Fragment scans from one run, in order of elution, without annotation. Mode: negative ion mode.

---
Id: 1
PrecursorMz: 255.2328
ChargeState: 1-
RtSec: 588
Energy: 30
peaks:
- [255.087, 0.007]
- [255.123, 0.010]
- [255.162, 0.012]
- [255.197, 0.120]
- [255.232, 1.000]
- [255.260, 0.014]
- [255.269, 0.017]

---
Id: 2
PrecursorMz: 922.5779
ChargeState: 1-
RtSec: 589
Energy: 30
peaks:
- [141.017, 1.000]
- [180.814, 0.052]
- [200.119, 0.057]
- [436.383, 0.070]
- [589.104, 0.066]
- [599.365, 0.063]
- [620.979, 0.057]
- [798.550, 0.071]

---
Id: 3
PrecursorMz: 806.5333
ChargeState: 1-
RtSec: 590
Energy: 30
peaks:
- [150.041, 0.237]
- [283.264, 0.834]
- [284.350, 0.270]
- [295.266, 0.391]
- [301.219, 1.000]
- [303.234, 0.788]
- [806.542, 0.555]

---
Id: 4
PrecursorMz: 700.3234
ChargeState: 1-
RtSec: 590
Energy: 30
peaks:
- [107.359, 0.921]
- [178.538, 0.823]
- [201.973, 1.000]
- [463.887, 0.880]

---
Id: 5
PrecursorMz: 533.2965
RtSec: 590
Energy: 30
peaks:
- [59.014, 1.000]
- [60.369, 0.573]
- [66.174, 0.559]
- [214.780, 0.656]
- [285.320, 0.714]
- [380.608, 0.535]

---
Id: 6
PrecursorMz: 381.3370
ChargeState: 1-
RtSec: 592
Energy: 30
peaks:
- [72.012, 0.135]
- [89.014, 0.168]
- [228.571, 0.147]
- [381.333, 1.000]

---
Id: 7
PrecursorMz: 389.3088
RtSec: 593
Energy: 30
peaks:
- [59.014, 1.000]
- [77.968, 0.063]
- [87.008, 0.086]
- [99.045, 0.082]

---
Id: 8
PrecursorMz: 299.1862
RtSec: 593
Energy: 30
peaks:
- [59.014, 0.915]
- [70.920, 0.348]
- [87.009, 0.621]
- [124.097, 0.339]
- [160.942, 0.367]
- [299.189, 1.000]

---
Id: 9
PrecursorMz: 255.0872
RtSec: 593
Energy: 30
peaks:
- [64.912, 0.744]
- [255.087, 1.000]

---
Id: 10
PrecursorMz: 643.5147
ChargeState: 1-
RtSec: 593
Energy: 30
peaks:
- [94.183, 0.958]
- [245.578, 0.959]
- [281.519, 0.877]
- [388.814, 1.000]

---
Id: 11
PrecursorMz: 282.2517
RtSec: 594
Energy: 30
peaks:
- [54.556, 0.072]
- [55.507, 0.079]
- [57.519, 0.076]
- [90.429, 0.070]
- [91.210, 0.082]
- [128.930, 0.073]
- [282.251, 1.000]

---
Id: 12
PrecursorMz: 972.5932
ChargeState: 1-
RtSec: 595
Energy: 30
peaks:
- [141.017, 1.000]
- [177.120, 0.061]
- [267.756, 0.063]
- [437.272, 0.080]
- [755.363, 0.064]

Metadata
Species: Caenorhabditis elegans
Instrument: Thermo Orbitrap ID-X Tribrid
Sample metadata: time: day 1 adult; material: whole worms (day 1 adults); method: negative mode lipidomics, C18; medium: NGM plates with OP50, 51 mM NaCl; genotype: wild type; chromatography: Reversed phase; Thermo Accucore Vanquish C18+ UHPLC (100 x 2.1mm, 1.5um)
Title: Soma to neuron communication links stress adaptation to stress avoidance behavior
